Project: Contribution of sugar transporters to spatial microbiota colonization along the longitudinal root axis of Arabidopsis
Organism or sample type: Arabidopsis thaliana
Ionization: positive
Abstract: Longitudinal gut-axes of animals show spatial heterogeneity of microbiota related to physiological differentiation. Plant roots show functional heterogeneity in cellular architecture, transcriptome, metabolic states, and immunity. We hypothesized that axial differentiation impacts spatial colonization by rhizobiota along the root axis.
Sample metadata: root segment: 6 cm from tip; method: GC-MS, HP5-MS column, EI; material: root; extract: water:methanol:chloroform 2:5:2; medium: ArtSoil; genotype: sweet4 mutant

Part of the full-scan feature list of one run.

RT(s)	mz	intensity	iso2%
649	206.1	4.2e3	-
649	337.1	2.0e3	-
649	352.1	1.9e3	-
650	283.1	3.3e3	9
650	100.0	2.2e3	-
652	89.0	2.3e3	-
652	173.1	6.3e3	-
652	172.0	4.4e3	-
652	365.1	1.6e3	-
653	103.0	7.3e3	-
653	262.1	6.4e3	-
653	202.0	1.7e3	-
653	201.0	1.6e3	-
653	144.0	1.5e3	-
653	416.0	4.3e3	-
653	342.0	2.4e3	-
653	399.9	1.5e3	-
653	327.0	9.3e3	-
653	341.0	6.1e3	-
653	503.2	5.6e3	-
654	415.1	8.9e3	-
654	399.0	3.2e3	-
654	505.1	2.4e3	-
654	417.0	2.3e3	-
654	342.9	1.6e3	-
654	504.1	3.1e3	-
654	328.9	2.8e3	-
654	324.9	1.5e3	-
654	271.0	6.0e3	14
655	71.1	1.2e4	-
655	113.1	3.6e3	-
655	98.0	3.0e3	-
655	84.0	2.5e3	-
655	83.0	1.6e3	-
655	85.1	1.0e4	-
655	155.1	2.5e3	-
655	99.1	5.0e3	-
655	70.0	3.3e3	-
655	306.1	6.1e3	-
655	221.0	5.8e3	-
655	207.0	3.7e3	-
655	116.0	3.4e3	-
655	135.0	3.1e3	-
655	203.0	2.8e3	-
655	145.0	1.5e3	-
655	205.0	1.5e3	-
656	307.1	1.3e4	15
656	101.0	1.3e4	-
656	265.1	1.2e4	16
656	217.1	1.2e4	16
656	117.0	1.0e4	20
656	171.0	9.3e3	17
656	263.1	8.6e3	-
656	72.1	6.3e3	-
656	143.0	5.9e3	-
656	319.0	5.7e3	18
656	192.0	5.0e3	-
656	129.0	3.5e3	-
656	102.0	2.6e3	-
656	115.0	2.4e3	-
656	193.0	2.1e3	-
656	222.0	1.7e3	-
656	305.1	3.5e3	-
656	204.0	1.9e3	-
656	61.0	1.7e3	-
656	163.0	1.8e3	-
657	209.0	1.5e3	-
658	243.0	2.2e3	-
659	99.1	4.5e3	-
659	95.0	1.4e3	-
660	97.1	4.6e3	-
660	123.0	2.5e3	-
660	109.0	1.8e3	-
660	83.0	1.7e3	-
660	81.0	1.6e3	-
661	175.1	3.1e3	-
661	86.0	2.2e3	-
661	200.0	1.6e3	-
661	146.0	3.1e3	-
661	66.9	2.4e3	-
661	102.0	1.7e3	-
662	161.0	7.4e3	12
662	243.1	9.3e3	12
662	115.0	8.2e3	-
662	103.0	7.5e3	-
662	100.0	7.0e3	-
662	101.0	6.1e3	-
662	128.0	5.3e3	-
662	88.0	2.9e3	-
662	145.0	2.4e3	-
662	275.0	1.7e3	-
662	111.0	2.7e3	-
662	201.0	1.8e3	-
662	172.0	1.4e3	-
662	143.0	1.6e3	-
663	227.1	1.9e3	-
664	221.0	3.1e3	-
666	96.1	7.8e3	-
666	70.1	5.5e3	-
667	229.1	1.2e4	-
